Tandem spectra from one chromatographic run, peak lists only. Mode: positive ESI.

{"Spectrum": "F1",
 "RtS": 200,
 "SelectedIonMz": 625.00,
 "masses": [149.0238, 204.9813, 207.0661, 255.0847, 349.1828, 350.1857, 357.0182, 363.1625, 385.9721, 425.1432],
 "heights": [19, 17, 19, 26, 100, 16, 16, 25, 16, 15]}

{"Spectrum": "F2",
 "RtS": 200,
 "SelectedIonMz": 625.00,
 "masses": [111.0446, 149.0234, 204.9809, 207.0658, 255.0842, 349.1831, 350.1868, 357.0184, 363.1626, 385.9725],
 "heights": [12, 13, 12, 23, 22, 100, 16, 12, 19, 11]}

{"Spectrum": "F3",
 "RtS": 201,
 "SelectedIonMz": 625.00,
 "masses": [111.0444, 112.1124, 149.0235, 175.0395, 204.9809, 207.0655, 255.0838, 349.1829, 350.1863, 363.1620],
 "heights": [11, 7, 8, 7, 7, 18, 18, 100, 15, 15]}

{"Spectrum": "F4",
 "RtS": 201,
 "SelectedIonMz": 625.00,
 "masses": [87.0437, 111.0446, 149.0232, 157.0497, 207.0655, 255.0839, 349.1831, 350.1866, 363.1631, 495.2403],
 "heights": [5, 11, 6, 5, 10, 16, 100, 15, 12, 6]}

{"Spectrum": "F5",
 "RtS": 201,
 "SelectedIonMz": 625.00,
 "masses": [87.0446, 111.0447, 149.0237, 157.0502, 207.0659, 255.0842, 349.1835, 350.1868, 363.1627, 495.2412],
 "heights": [6, 9, 4, 5, 5, 15, 100, 15, 10, 5]}

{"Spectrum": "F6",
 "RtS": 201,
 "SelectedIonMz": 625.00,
 "masses": [87.0443, 99.0080, 111.0448, 129.0554, 157.0495, 255.0841, 349.1833, 350.1868, 363.1629, 495.2410],
 "heights": [6, 4, 11, 5, 5, 15, 100, 15, 9, 5]}

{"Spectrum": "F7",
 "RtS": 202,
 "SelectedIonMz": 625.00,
 "masses": [87.0442, 99.0080, 111.0444, 129.0554, 157.0498, 255.0840, 349.1832, 350.1867, 363.1619, 495.2399],
 "heights": [6, 4, 11, 5, 5, 16, 100, 15, 9, 4]}

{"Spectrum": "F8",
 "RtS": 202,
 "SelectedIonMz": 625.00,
 "masses": [87.0444, 111.0447, 129.0556, 157.0498, 213.0073, 255.0841, 349.1832, 350.1869, 363.1625, 495.2408],
 "heights": [5, 11, 5, 5, 4, 15, 100, 15, 9, 4]}

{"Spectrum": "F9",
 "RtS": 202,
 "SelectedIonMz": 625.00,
 "masses": [87.0445, 99.0082, 111.0446, 129.0561, 157.0501, 213.0073, 255.0843, 349.1836, 350.1872, 363.1634],
 "heights": [5, 4, 10, 5, 5, 4, 15, 100, 15, 9]}

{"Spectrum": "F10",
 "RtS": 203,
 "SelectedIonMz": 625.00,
 "masses": [87.0442, 99.0082, 111.0448, 129.0557, 157.0499, 213.0074, 255.0841, 349.1834, 350.1873, 363.1624],
 "heights": [5, 4, 9, 4, 5, 4, 13, 100, 15, 8]}

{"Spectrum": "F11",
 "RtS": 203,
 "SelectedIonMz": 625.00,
 "masses": [87.0442, 99.0082, 111.0445, 129.0556, 157.0502, 213.0078, 255.0841, 349.1834, 350.1871, 363.1630],
 "heights": [5, 4, 8, 4, 4, 3, 12, 100, 15, 8]}

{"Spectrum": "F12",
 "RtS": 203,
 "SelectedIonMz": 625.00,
 "masses": [87.0446, 99.0081, 111.0444, 129.0556, 157.0501, 213.0073, 255.0841, 349.1831, 350.1867, 363.1624],
 "heights": [5, 4, 9, 4, 4, 4, 13, 100, 15, 9]}

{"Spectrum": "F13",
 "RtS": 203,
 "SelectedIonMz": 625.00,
 "masses": [87.0442, 99.0076, 111.0444, 129.0556, 157.0501, 255.0842, 349.1830, 350.1868, 363.1624, 377.1423],
 "heights": [5, 4, 9, 4, 4, 13, 100, 15, 12, 4]}

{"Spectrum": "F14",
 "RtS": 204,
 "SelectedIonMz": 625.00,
 "masses": [87.0445, 111.0445, 129.0554, 157.0498, 213.0072, 255.0844, 305.1565, 349.1835, 350.1872, 363.1626],
 "heights": [5, 9, 4, 4, 4, 12, 5, 100, 15, 16]}

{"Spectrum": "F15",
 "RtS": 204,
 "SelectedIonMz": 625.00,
 "masses": [87.0445, 111.0445, 129.0555, 157.0502, 255.0845, 305.1579, 349.1835, 349.3727, 350.1872, 363.1627],
 "heights": [4, 9, 4, 4, 11, 5, 100, 3, 16, 18]}

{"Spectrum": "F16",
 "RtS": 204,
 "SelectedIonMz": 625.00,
 "masses": [87.0442, 111.0444, 129.0554, 255.0841, 305.1573, 349.1834, 349.3723, 350.1868, 363.1625, 365.1572],
 "heights": [4, 7, 3, 8, 4, 100, 4, 16, 14, 3]}

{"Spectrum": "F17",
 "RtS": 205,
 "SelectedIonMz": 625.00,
 "masses": [87.0441, 99.0080, 111.0445, 129.0554, 157.0496, 213.0073, 255.0842, 349.1833, 349.3723, 350.1867],
 "heights": [6, 4, 6, 3, 4, 4, 10, 100, 4, 15]}

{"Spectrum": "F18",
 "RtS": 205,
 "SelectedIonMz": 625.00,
 "masses": [87.0443, 99.0077, 107.0595, 111.0442, 129.0557, 157.0496, 213.0071, 255.0838, 349.1829, 350.1864],
 "heights": [9, 6, 4, 9, 5, 7, 6, 18, 100, 15]}

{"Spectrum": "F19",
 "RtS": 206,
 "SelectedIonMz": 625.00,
 "masses": [87.0443, 99.0080, 107.0600, 111.0442, 157.0499, 213.0070, 255.0840, 349.1833, 350.1867, 394.2315],
 "heights": [17, 11, 10, 14, 11, 9, 31, 100, 14, 10]}

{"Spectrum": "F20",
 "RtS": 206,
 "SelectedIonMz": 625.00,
 "masses": [87.0441, 99.0081, 107.0599, 111.0449, 112.1125, 157.0499, 213.0078, 255.0840, 349.1832, 394.2302],
 "heights": [31, 22, 32, 28, 24, 22, 20, 64, 100, 29]}

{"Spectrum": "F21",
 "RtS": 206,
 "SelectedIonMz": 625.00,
 "masses": [87.0445, 107.0599, 111.0449, 112.1119, 157.0500, 189.1389, 255.0839, 349.1836, 394.2307, 433.2043],
 "heights": [42, 72, 42, 46, 34, 41, 100, 71, 61, 35]}

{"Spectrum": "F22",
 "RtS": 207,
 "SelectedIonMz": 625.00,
 "masses": [107.0601, 111.0452, 112.1124, 121.0660, 189.1385, 255.0843, 279.0941, 394.2312, 433.2044, 539.2666],
 "heights": [100, 39, 65, 34, 60, 74, 36, 88, 59, 41]}

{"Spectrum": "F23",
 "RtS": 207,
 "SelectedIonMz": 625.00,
 "masses": [107.0600, 111.0450, 112.1123, 189.1390, 255.0840, 287.1106, 394.2313, 433.2034, 539.2674, 617.1487],
 "heights": [100, 42, 68, 65, 88, 39, 100, 80, 45, 38]}

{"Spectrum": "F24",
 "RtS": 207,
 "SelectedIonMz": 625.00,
 "masses": [107.0603, 111.0447, 112.1124, 189.1387, 255.0841, 287.1107, 394.2307, 433.2034, 539.2686, 617.1489],
 "heights": [86, 43, 63, 55, 85, 60, 100, 83, 47, 42]}

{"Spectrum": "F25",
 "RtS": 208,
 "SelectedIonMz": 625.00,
 "masses": [107.0602, 111.0450, 112.1123, 189.1388, 255.0843, 287.1104, 394.2313, 433.2042, 539.2665, 617.1480],
 "heights": [69, 38, 53, 45, 69, 75, 100, 80, 41, 40]}

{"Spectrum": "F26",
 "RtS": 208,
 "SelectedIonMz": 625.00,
 "masses": [107.0602, 112.1125, 189.1386, 255.0835, 287.1111, 394.2307, 415.1035, 433.2039, 539.2665, 617.1485],
 "heights": [57, 48, 35, 57, 96, 100, 33, 81, 33, 39]}

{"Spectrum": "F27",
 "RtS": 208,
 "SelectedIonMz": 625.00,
 "masses": [107.0602, 112.1124, 189.1385, 255.0831, 287.1104, 394.2310, 415.1028, 433.2036, 539.2681, 617.1480],
 "heights": [45, 35, 31, 41, 100, 79, 26, 65, 29, 37]}

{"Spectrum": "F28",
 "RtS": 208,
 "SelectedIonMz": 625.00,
 "masses": [107.0602, 112.1124, 189.1386, 255.0840, 287.1105, 394.2312, 415.1030, 433.2038, 539.2669, 617.1479],
 "heights": [46, 30, 29, 32, 100, 67, 27, 60, 27, 34]}

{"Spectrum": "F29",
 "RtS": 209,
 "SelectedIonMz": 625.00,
 "masses": [107.0600, 112.1123, 189.1395, 255.0840, 287.1106, 313.0714, 394.2312, 415.1032, 433.2046, 617.1481],
 "heights": [56, 24, 35, 26, 100, 27, 58, 26, 59, 31]}

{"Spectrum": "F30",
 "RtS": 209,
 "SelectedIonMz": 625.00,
 "masses": [107.0602, 189.1388, 255.0838, 287.1107, 313.0703, 394.2314, 415.1026, 433.2039, 539.2659, 617.1479],
 "heights": [67, 42, 20, 100, 23, 54, 24, 54, 21, 28]}

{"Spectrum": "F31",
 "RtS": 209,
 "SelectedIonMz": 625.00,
 "masses": [107.0603, 189.1389, 255.0846, 287.1106, 313.0713, 394.2316, 415.1027, 433.2048, 539.2686, 617.1489],
 "heights": [73, 44, 21, 100, 23, 62, 22, 55, 20, 26]}

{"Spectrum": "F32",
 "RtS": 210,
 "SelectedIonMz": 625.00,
 "masses": [107.0600, 189.1389, 255.0841, 287.1105, 313.0707, 394.2308, 415.1028, 433.2043, 539.2672, 617.1473],
 "heights": [67, 42, 20, 100, 23, 72, 21, 56, 19, 28]}

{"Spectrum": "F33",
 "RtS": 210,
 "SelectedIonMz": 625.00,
 "masses": [107.0600, 189.1386, 287.1104, 313.0708, 337.0711, 367.0819, 394.2313, 415.1026, 433.2045, 617.1480],
 "heights": [48, 28, 100, 32, 22, 22, 84, 31, 54, 36]}

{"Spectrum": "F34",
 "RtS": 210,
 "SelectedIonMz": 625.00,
 "masses": [283.0602, 287.1104, 313.0706, 337.0707, 367.0812, 394.2309, 397.0918, 415.1026, 433.2045, 617.1481],
 "heights": [35, 100, 51, 36, 36, 78, 28, 47, 54, 58]}

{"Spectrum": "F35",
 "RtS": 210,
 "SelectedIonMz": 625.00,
 "masses": [283.0603, 287.1104, 313.0708, 337.0707, 367.0812, 394.2309, 397.0916, 415.1024, 433.2045, 617.1474],
 "heights": [49, 100, 72, 51, 50, 65, 39, 66, 57, 75]}

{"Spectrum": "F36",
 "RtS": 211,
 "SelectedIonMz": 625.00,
 "masses": [283.0607, 287.1109, 313.0712, 337.0710, 367.0815, 394.2310, 397.0920, 415.1027, 433.2045, 617.1479],
 "heights": [57, 100, 81, 59, 58, 56, 46, 78, 58, 87]}

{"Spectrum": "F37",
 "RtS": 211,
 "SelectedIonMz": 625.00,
 "masses": [283.0609, 287.1114, 313.0720, 337.0723, 367.0825, 394.2331, 397.0932, 415.1039, 433.2062, 617.1504],
 "heights": [33, 100, 50, 36, 36, 39, 26, 49, 37, 51]}

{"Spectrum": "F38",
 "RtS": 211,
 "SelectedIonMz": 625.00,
 "masses": [283.0606, 287.1108, 313.0714, 337.0714, 367.0815, 394.2311, 397.0923, 415.1021, 433.2049, 617.1478],
 "heights": [29, 100, 43, 30, 30, 40, 25, 42, 43, 48]}

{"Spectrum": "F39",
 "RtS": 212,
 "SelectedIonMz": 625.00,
 "masses": [229.0692, 283.0604, 287.1106, 313.0709, 337.0711, 367.0812, 394.2310, 415.1025, 433.2043, 617.1480],
 "heights": [20, 16, 100, 22, 16, 17, 36, 22, 40, 24]}

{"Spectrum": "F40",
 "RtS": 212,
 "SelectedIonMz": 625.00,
 "masses": [113.0235, 229.0698, 287.1107, 288.1143, 394.2312, 415.1035, 433.2042, 506.3315, 539.2679, 617.1483],
 "heights": [15, 20, 100, 12, 29, 11, 41, 11, 11, 11]}

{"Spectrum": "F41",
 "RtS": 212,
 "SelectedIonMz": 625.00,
 "masses": [112.1123, 113.0234, 229.0694, 287.1105, 288.1145, 392.1709, 394.2311, 433.2044, 506.3305, 539.2678],
 "heights": [8, 16, 19, 100, 11, 9, 26, 43, 10, 11]}

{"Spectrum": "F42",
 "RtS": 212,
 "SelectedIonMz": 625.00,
 "masses": [113.0235, 229.0692, 287.1105, 288.1142, 392.1718, 394.2307, 433.2045, 434.2082, 506.3309, 539.2681],
 "heights": [16, 21, 100, 12, 10, 30, 50, 9, 11, 11]}

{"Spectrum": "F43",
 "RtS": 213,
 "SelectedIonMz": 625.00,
 "masses": [113.0239, 229.0696, 287.1106, 288.1140, 392.1726, 394.2308, 433.2043, 471.3556, 506.3316, 539.2674],
 "heights": [18, 22, 100, 11, 12, 41, 52, 11, 12, 11]}

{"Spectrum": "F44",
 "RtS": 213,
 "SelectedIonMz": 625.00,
 "masses": [113.0237, 229.0697, 287.1103, 392.1721, 393.2071, 394.2307, 407.1884, 433.2043, 471.3542, 506.3309],
 "heights": [18, 24, 100, 12, 14, 64, 14, 48, 12, 15]}

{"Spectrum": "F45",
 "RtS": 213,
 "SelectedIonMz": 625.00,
 "masses": [113.0237, 134.0605, 229.0698, 287.1106, 393.2083, 394.2306, 395.2338, 407.1890, 433.2039, 506.3316],
 "heights": [18, 17, 33, 100, 24, 87, 16, 17, 34, 19]}

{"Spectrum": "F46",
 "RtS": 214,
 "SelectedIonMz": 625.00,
 "masses": [134.0602, 229.0697, 287.1109, 393.2086, 394.2301, 395.2332, 407.1892, 433.2045, 471.3543, 506.3311],
 "heights": [26, 38, 96, 45, 100, 18, 25, 22, 19, 24]}

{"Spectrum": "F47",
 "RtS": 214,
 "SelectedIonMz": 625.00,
 "masses": [84.9599, 112.1124, 113.0237, 134.0603, 229.0705, 287.1114, 393.2109, 394.2310, 407.1907, 506.3335],
 "heights": [20, 27, 22, 36, 47, 97, 79, 100, 31, 28]}

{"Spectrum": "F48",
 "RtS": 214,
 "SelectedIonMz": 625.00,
 "masses": [112.1125, 134.0604, 229.0696, 287.1105, 392.1705, 393.2096, 394.2278, 407.1894, 471.3552, 506.3314],
 "heights": [16, 21, 36, 55, 14, 100, 71, 33, 15, 28]}

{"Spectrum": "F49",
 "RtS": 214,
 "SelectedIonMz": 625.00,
 "masses": [112.1125, 134.0603, 170.1548, 229.0697, 287.1107, 392.1712, 393.2096, 394.2249, 407.1890, 506.3316],
 "heights": [11, 10, 10, 21, 29, 10, 100, 44, 26, 22]}

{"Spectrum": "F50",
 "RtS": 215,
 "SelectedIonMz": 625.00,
 "masses": [112.1123, 170.1548, 184.0737, 229.0694, 287.1107, 392.1713, 393.2098, 394.2231, 407.1890, 506.3318],
 "heights": [7, 11, 6, 16, 20, 8, 100, 35, 19, 16]}

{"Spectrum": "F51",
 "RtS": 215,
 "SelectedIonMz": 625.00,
 "masses": [114.1011, 170.1546, 229.0692, 287.1101, 392.1707, 393.2092, 394.2228, 395.2250, 407.1884, 506.3310],
 "heights": [6, 10, 12, 14, 6, 100, 33, 6, 14, 15]}

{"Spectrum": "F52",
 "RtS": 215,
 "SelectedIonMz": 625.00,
 "masses": [114.0999, 170.1547, 229.0693, 287.1107, 393.2098, 394.2234, 395.2267, 407.1889, 471.3549, 506.3321],
 "heights": [5, 9, 11, 12, 100, 36, 6, 12, 6, 16]}

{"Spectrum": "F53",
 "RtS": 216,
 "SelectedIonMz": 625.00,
 "masses": [114.0975, 170.1544, 229.0698, 287.1105, 393.2096, 394.2244, 395.2280, 407.1897, 471.3550, 506.3317],
 "heights": [6, 7, 9, 10, 100, 40, 7, 10, 7, 20]}

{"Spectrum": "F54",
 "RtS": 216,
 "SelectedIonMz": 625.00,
 "masses": [184.0743, 229.0697, 287.1109, 393.2099, 394.2245, 395.2277, 407.1890, 471.3549, 506.3323, 507.3344],
 "heights": [6, 8, 9, 100, 39, 6, 9, 6, 22, 5]}

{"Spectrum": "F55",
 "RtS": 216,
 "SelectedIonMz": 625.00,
 "masses": [184.0740, 229.0698, 287.1107, 393.2095, 394.2228, 395.2255, 407.1883, 471.3549, 506.3313, 507.3335],
 "heights": [5, 8, 8, 100, 34, 5, 8, 5, 19, 5]}

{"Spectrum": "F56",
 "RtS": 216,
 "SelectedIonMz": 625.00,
 "masses": [184.0739, 229.0701, 287.1111, 393.2097, 394.2209, 395.2236, 405.1745, 407.1888, 471.3540, 506.3320],
 "heights": [5, 7, 8, 100, 28, 4, 4, 7, 5, 15]}

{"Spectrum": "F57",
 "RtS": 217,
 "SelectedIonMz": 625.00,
 "masses": [184.0737, 229.0707, 287.1108, 393.2097, 394.2189, 395.2213, 407.1890, 409.1836, 471.3546, 506.3317],
 "heights": [5, 8, 8, 100, 24, 4, 7, 4, 4, 14]}

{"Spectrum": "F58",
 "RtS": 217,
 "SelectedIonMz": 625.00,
 "masses": [133.0862, 149.0240, 184.0737, 229.0711, 287.1109, 362.2414, 393.2097, 394.2182, 407.1891, 506.3310],
 "heights": [4, 4, 5, 8, 7, 4, 100, 22, 7, 16]}

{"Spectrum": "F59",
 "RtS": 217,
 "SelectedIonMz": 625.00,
 "masses": [149.0236, 184.0737, 229.0710, 287.1109, 362.2413, 393.2094, 394.2190, 407.1889, 506.3312, 507.3336],
 "heights": [5, 6, 7, 7, 5, 100, 25, 8, 20, 5]}

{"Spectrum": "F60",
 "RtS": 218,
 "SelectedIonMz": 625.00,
 "masses": [149.0237, 184.0737, 229.0708, 287.1105, 362.2408, 393.2095, 394.2209, 395.2230, 407.1885, 506.3313],
 "heights": [5, 8, 6, 6, 5, 100, 28, 4, 8, 17]}

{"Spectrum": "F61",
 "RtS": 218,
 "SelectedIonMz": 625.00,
 "masses": [104.1074, 149.0237, 184.0736, 287.1107, 362.2409, 393.2098, 394.2219, 395.2241, 407.1891, 506.3313],
 "heights": [5, 4, 10, 5, 5, 100, 30, 5, 9, 11]}

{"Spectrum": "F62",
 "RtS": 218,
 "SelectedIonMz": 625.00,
 "masses": [104.1074, 133.0859, 184.0736, 393.2099, 393.4105, 394.2197, 395.2222, 407.1890, 409.1833, 506.3318],
 "heights": [5, 4, 10, 100, 4, 28, 4, 10, 4, 5]}

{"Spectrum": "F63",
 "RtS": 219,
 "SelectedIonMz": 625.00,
 "masses": [89.0597, 104.1072, 133.0859, 184.0735, 393.2094, 394.2170, 407.1888, 409.1832, 428.2047, 506.3305],
 "heights": [4, 4, 5, 7, 100, 21, 10, 5, 3, 3]}

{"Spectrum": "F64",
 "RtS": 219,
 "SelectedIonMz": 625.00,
 "masses": [133.0857, 149.0235, 331.1375, 362.2420, 393.2096, 394.2148, 407.1894, 409.1844, 471.3541, 506.3320],
 "heights": [4, 7, 6, 12, 100, 18, 7, 4, 5, 6]}

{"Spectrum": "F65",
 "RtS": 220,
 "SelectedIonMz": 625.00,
 "masses": [149.0237, 289.1632, 331.1370, 362.2413, 393.2093, 394.2146, 447.1498, 471.3541, 506.3312, 583.2924],
 "heights": [13, 7, 15, 30, 100, 18, 10, 9, 15, 8]}

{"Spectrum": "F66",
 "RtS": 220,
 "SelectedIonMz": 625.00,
 "masses": [149.0237, 331.1366, 362.2415, 393.2090, 394.2142, 447.1489, 477.2306, 506.3309, 575.3526, 583.2925],
 "heights": [36, 46, 65, 100, 19, 27, 20, 40, 21, 22]}

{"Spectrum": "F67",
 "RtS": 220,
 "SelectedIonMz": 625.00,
 "masses": [112.1125, 149.0236, 331.1362, 362.2410, 393.2079, 447.1484, 477.2308, 506.3304, 575.3525, 583.2945],
 "heights": [43, 71, 100, 88, 77, 58, 52, 89, 51, 45]}

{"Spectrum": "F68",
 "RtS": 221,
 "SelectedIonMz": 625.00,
 "masses": [112.1123, 149.0237, 289.1629, 331.1363, 362.2408, 447.1496, 477.2301, 506.3313, 575.3520, 583.2940],
 "heights": [39, 79, 45, 100, 46, 52, 69, 99, 44, 45]}

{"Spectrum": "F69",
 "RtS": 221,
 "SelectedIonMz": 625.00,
 "masses": [112.1125, 149.0237, 215.0533, 289.1626, 331.1362, 403.1196, 447.1489, 477.2305, 506.3302, 583.2935],
 "heights": [40, 84, 38, 52, 84, 33, 44, 77, 100, 45]}

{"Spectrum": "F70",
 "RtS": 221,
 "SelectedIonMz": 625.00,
 "masses": [112.1125, 149.0237, 289.1622, 331.1366, 403.1203, 447.1477, 477.2301, 493.2996, 506.3309, 583.2935],
 "heights": [29, 76, 49, 55, 27, 28, 64, 32, 100, 33]}

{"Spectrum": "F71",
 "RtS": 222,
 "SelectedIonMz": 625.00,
 "masses": [112.1128, 149.0233, 221.0816, 289.1624, 331.1364, 477.2298, 493.2987, 506.3305, 507.3329, 583.2942],
 "heights": [18, 53, 19, 38, 30, 47, 20, 100, 25, 21]}

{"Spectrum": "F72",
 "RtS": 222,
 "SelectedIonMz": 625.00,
 "masses": [112.1121, 149.0238, 221.0815, 289.1621, 331.1365, 477.2302, 493.2982, 506.3307, 507.3338, 583.2936],
 "heights": [14, 44, 22, 28, 24, 46, 13, 100, 25, 16]}

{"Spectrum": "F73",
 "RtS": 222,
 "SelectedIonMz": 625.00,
 "masses": [112.1122, 149.0235, 221.0813, 289.1627, 331.1360, 447.1478, 477.2304, 506.3305, 507.3338, 583.2944],
 "heights": [15, 37, 21, 24, 27, 15, 56, 100, 27, 15]}

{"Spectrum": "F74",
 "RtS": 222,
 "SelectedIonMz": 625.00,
 "masses": [112.1123, 149.0235, 221.0808, 289.1625, 331.1362, 447.1477, 477.2305, 506.3308, 507.3340, 583.2940],
 "heights": [20, 34, 20, 23, 32, 22, 78, 100, 25, 20]}

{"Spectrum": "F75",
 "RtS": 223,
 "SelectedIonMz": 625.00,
 "masses": [112.1125, 149.0234, 289.1628, 331.1365, 447.1485, 477.2305, 478.2335, 506.3304, 507.3332, 583.2927],
 "heights": [28, 32, 23, 37, 29, 100, 22, 81, 18, 24]}

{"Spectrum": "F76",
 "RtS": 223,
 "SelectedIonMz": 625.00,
 "masses": [112.1125, 149.0238, 289.1617, 331.1366, 443.1921, 447.1483, 477.2304, 478.2338, 506.3296, 583.2930],
 "heights": [26, 25, 19, 33, 17, 29, 100, 22, 45, 23]}

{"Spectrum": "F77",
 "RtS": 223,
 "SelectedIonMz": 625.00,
 "masses": [112.1124, 149.0238, 289.1620, 331.1371, 447.1491, 477.2305, 478.2344, 493.2993, 506.3290, 583.2935],
 "heights": [27, 21, 21, 34, 27, 100, 20, 17, 35, 21]}

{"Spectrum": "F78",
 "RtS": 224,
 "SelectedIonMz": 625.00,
 "masses": [112.1122, 149.0237, 289.1623, 331.1369, 392.1707, 447.1478, 477.2304, 478.2336, 506.3300, 583.2928],
 "heights": [27, 23, 22, 38, 19, 26, 100, 22, 48, 21]}

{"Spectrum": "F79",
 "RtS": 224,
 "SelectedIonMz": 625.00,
 "masses": [112.1124, 149.0240, 289.1624, 331.1369, 392.1710, 447.1478, 477.2305, 478.2338, 506.3304, 583.2935],
 "heights": [28, 25, 21, 38, 24, 23, 100, 21, 75, 20]}

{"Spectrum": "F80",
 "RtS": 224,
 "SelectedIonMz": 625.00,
 "masses": [112.1121, 132.0452, 149.0235, 331.1367, 392.1713, 447.1480, 477.2304, 478.2337, 506.3304, 507.3340],
 "heights": [26, 20, 24, 35, 23, 21, 100, 21, 83, 20]}

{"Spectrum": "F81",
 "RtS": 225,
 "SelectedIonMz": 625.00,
 "masses": [112.1124, 132.0448, 149.0238, 331.1364, 347.1677, 392.1714, 447.1503, 477.2307, 478.2346, 506.3305],
 "heights": [26, 26, 23, 29, 18, 18, 20, 100, 23, 63]}

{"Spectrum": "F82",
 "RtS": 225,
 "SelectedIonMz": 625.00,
 "masses": [112.1123, 132.0446, 149.0232, 200.0706, 331.1362, 347.1681, 447.1492, 477.2306, 478.2346, 506.3300],
 "heights": [20, 28, 19, 15, 22, 17, 17, 100, 21, 35]}

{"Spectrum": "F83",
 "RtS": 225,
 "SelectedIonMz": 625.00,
 "masses": [112.1122, 132.0448, 149.0235, 200.0710, 331.1366, 347.1680, 447.1496, 477.2308, 478.2347, 506.3304],
 "heights": [18, 23, 18, 19, 17, 14, 15, 100, 22, 16]}

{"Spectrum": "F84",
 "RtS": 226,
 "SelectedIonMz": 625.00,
 "masses": [112.1121, 132.0447, 149.0235, 200.0711, 331.1366, 347.1684, 413.1816, 447.1481, 477.2303, 478.2339],
 "heights": [16, 14, 17, 17, 15, 10, 11, 14, 100, 21]}

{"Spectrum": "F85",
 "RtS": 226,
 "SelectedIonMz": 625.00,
 "masses": [112.1119, 149.0234, 200.0705, 331.1360, 347.1679, 413.1815, 447.1473, 477.2298, 478.2336, 554.2234],
 "heights": [17, 19, 15, 17, 11, 17, 14, 100, 21, 10]}

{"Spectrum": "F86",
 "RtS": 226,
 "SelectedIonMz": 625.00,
 "masses": [112.1125, 149.0237, 200.0719, 331.1368, 347.1678, 363.2001, 413.1825, 447.1486, 477.2308, 478.2348],
 "heights": [25, 24, 16, 22, 16, 15, 26, 21, 100, 23]}

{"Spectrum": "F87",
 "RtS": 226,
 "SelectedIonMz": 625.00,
 "masses": [112.1123, 149.0235, 331.1365, 333.1880, 347.1688, 413.1821, 437.2351, 447.1486, 451.2152, 477.2307],
 "heights": [39, 40, 34, 22, 32, 34, 42, 32, 31, 100]}

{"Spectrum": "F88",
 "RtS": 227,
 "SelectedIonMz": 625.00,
 "masses": [112.1124, 149.0237, 331.1373, 333.1891, 347.1676, 413.1824, 437.2356, 447.1486, 451.2153, 477.2308],
 "heights": [43, 42, 37, 30, 35, 27, 100, 37, 45, 50]}

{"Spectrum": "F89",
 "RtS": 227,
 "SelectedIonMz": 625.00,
 "masses": [112.1120, 149.0235, 175.0749, 331.1356, 333.1882, 347.1682, 437.2351, 438.2390, 447.1498, 451.2145],
 "heights": [23, 22, 17, 18, 16, 20, 100, 19, 18, 33]}

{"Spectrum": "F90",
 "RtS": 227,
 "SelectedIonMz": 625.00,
 "masses": [112.1122, 135.0448, 149.0237, 175.0743, 347.1675, 437.2358, 438.2389, 447.1477, 451.2151, 493.2993],
 "heights": [13, 10, 12, 10, 11, 100, 20, 10, 25, 10]}

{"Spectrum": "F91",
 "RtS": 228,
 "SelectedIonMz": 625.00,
 "masses": [112.1119, 135.0443, 149.0232, 175.0751, 333.1890, 347.1681, 437.2355, 438.2389, 451.2151, 493.2985],
 "heights": [8, 7, 8, 7, 7, 9, 100, 20, 19, 8]}

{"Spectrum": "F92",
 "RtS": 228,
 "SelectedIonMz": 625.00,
 "masses": [112.1124, 133.0864, 135.0452, 149.0236, 333.1883, 347.1687, 437.2361, 438.2395, 451.2155, 493.2995],
 "heights": [6, 5, 6, 7, 7, 8, 100, 19, 14, 5]}

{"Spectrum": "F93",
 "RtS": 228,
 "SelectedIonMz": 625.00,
 "masses": [112.1121, 133.0862, 135.0445, 149.0236, 333.1877, 347.1678, 437.2356, 438.2394, 451.2148, 453.2100],
 "heights": [5, 5, 4, 6, 8, 6, 100, 19, 10, 4]}

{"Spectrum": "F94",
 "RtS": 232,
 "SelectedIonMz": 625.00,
 "masses": [112.1125, 133.0862, 149.0235, 192.1019, 374.1601, 392.1702, 437.2353, 438.2390, 451.2147, 453.2095],
 "heights": [4, 5, 10, 4, 5, 13, 100, 19, 9, 4]}

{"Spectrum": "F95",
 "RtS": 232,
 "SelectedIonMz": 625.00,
 "masses": [112.1121, 149.0234, 192.1021, 374.1594, 392.1703, 437.2354, 438.2388, 451.2149, 507.3154, 521.2569],
 "heights": [8, 22, 14, 12, 31, 100, 19, 11, 10, 7]}

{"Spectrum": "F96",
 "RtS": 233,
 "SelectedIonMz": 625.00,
 "masses": [149.0233, 150.0912, 192.1022, 374.1594, 392.1701, 393.1737, 410.1814, 437.2353, 507.3140, 521.2561],
 "heights": [65, 23, 63, 35, 93, 21, 22, 100, 30, 27]}

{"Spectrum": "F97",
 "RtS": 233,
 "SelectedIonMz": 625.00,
 "masses": [91.0544, 149.0236, 150.0914, 192.1023, 374.1600, 392.1708, 410.1811, 437.2355, 507.3144, 521.2567],
 "heights": [22, 73, 33, 91, 39, 100, 23, 31, 34, 34]}

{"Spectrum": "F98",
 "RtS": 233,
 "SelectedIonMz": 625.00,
 "masses": [91.0542, 134.0599, 149.0235, 150.0913, 192.1023, 374.1598, 392.1706, 410.1806, 507.3150, 521.2566],
 "heights": [20, 20, 63, 36, 100, 33, 93, 20, 31, 37]}

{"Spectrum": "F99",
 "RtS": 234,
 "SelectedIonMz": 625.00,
 "masses": [108.0810, 134.0601, 149.0236, 149.0835, 150.0913, 192.1022, 374.1598, 392.1706, 507.3151, 521.2567],
 "heights": [19, 19, 60, 18, 36, 100, 31, 82, 28, 41]}

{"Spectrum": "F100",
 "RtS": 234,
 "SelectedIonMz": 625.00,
 "masses": [108.0810, 134.0604, 149.0236, 149.0839, 150.0911, 192.1023, 374.1600, 392.1706, 507.3154, 521.2573],
 "heights": [19, 20, 63, 19, 36, 100, 32, 80, 29, 49]}

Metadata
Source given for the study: cover crops
Setting: hydroponic
Method: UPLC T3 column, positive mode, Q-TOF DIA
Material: root exudate
Data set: CoverCrop RootExudates LCMS/MS DIA
MassIVE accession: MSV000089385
